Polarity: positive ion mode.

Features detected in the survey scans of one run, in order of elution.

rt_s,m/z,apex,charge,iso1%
990,142.994,6.7e0,-,-
991,610.616,2.3e1,-,-
991,591.562,2.0e1,-,-
991,512.514,1.7e1,-,-
991,690.694,2.8e1,-,-
991,644.611,2.3e1,-,-
991,549.514,1.7e1,-,-
991,170.099,1.2e1,-,-
991,498.498,1.1e1,-,-
991,745.664,9.9e0,-,-
991,489.412,9.1e0,-,-
991,656.528,9.1e0,-,-
992,621.612,3.1e1,-,-
992,619.593,2.4e1,-,-
992,565.551,2.4e1,-,-
992,669.620,1.9e1,-,-
992,545.479,1.6e1,-,-
992,611.643,1.1e1,-,-
992,580.590,3.9e1,-,-
992,338.338,3.8e1,-,-
992,622.622,3.2e1,-,-
992,100.511,1.8e1,-,-
992,105.952,1.6e1,-,-
992,651.657,1.6e1,-,-
993,582.589,3.6e1,-,-
993,675.657,1.8e1,-,-
993,525.507,1.3e1,-,-
993,648.643,2.9e1,-,-
993,646.616,2.4e1,-,-
993,647.615,2.1e1,-,-
994,593.580,3.4e1,-,-
994,630.588,2.3e1,-,-
994,539.528,1.7e1,-,-
994,562.531,3.0e1,-,-
994,633.612,2.7e1,-,-
994,605.583,2.2e1,-,-
994,102.092,1.1e1,-,-
994,514.522,8.1e0,-,-
994,422.368,6.1e0,-,-
995,563.527,2.2e1,-,-
995,653.592,1.8e1,-,-
995,559.510,1.3e1,-,-
995,140.999,1.2e1,-,-
995,737.673,9.5e0,-,-
995,607.589,3.1e1,-,-
995,576.557,2.8e1,-,-
995,524.517,2.6e1,-,-
995,560.516,1.7e1,-,-
996,634.611,3.3e1,-,-
996,568.582,3.2e1,-,-
996,566.562,3.0e1,-,-
996,579.559,2.3e1,-,-
996,688.676,2.1e1,-,-
996,656.605,1.6e1,-,-
996,677.668,1.5e1,-,-
996,558.483,7.1e0,-,-
996,190.961,6.3e0,-,-
996,624.633,3.1e1,-,-
997,631.598,2.1e1,-,-
997,143.964,2.0e1,-,-
997,689.644,1.7e1,-,-
997,470.474,9.1e0,-,-
997,598.505,8.6e0,-,-
997,149.937,7.8e0,-,-
997,583.586,1.4e1,-,-
997,691.685,9.1e0,-,-
998,594.583,2.6e1,-,-
998,571.500,1.5e1,-,-
998,147.933,8.1e0,-,-
998,707.698,7.1e0,-,-
999,636.652,3.5e1,-,-
999,692.696,1.6e1,-,-
999,535.501,1.4e1,-,-
999,545.499,9.1e0,-,-
999,544.477,7.1e0,-,-
999,102.129,4.0e1,-,-
999,167.037,3.7e1,-,-
999,562.538,2.8e1,-,-
999,524.515,2.3e1,-,-
999,429.240,2.1e1,-,-
999,676.649,2.0e1,-,-
1000,146.985,3.8e1,-,-
1000,273.169,3.0e1,-,-
1000,550.536,2.5e1,-,-
1000,597.621,1.5e1,-,-
1000,532.480,1.4e1,-,-
1000,720.738,1.1e1,-,-
1000,535.533,8.5e0,-,-
1000,182.192,2.8e1,-,-
1000,665.660,2.0e1,-,-
1000,443.344,1.6e1,-,-
1000,111.515,6.1e0,-,-
1001,673.634,2.2e1,-,-
1001,682.615,1.8e1,-,-
1001,566.560,2.6e1,-,-
1001,540.560,2.2e1,-,-
1001,675.654,1.8e1,-,-
1001,112.090,1.3e1,-,-
1001,105.958,1.2e1,-,-
1001,147.936,1.1e1,-,-
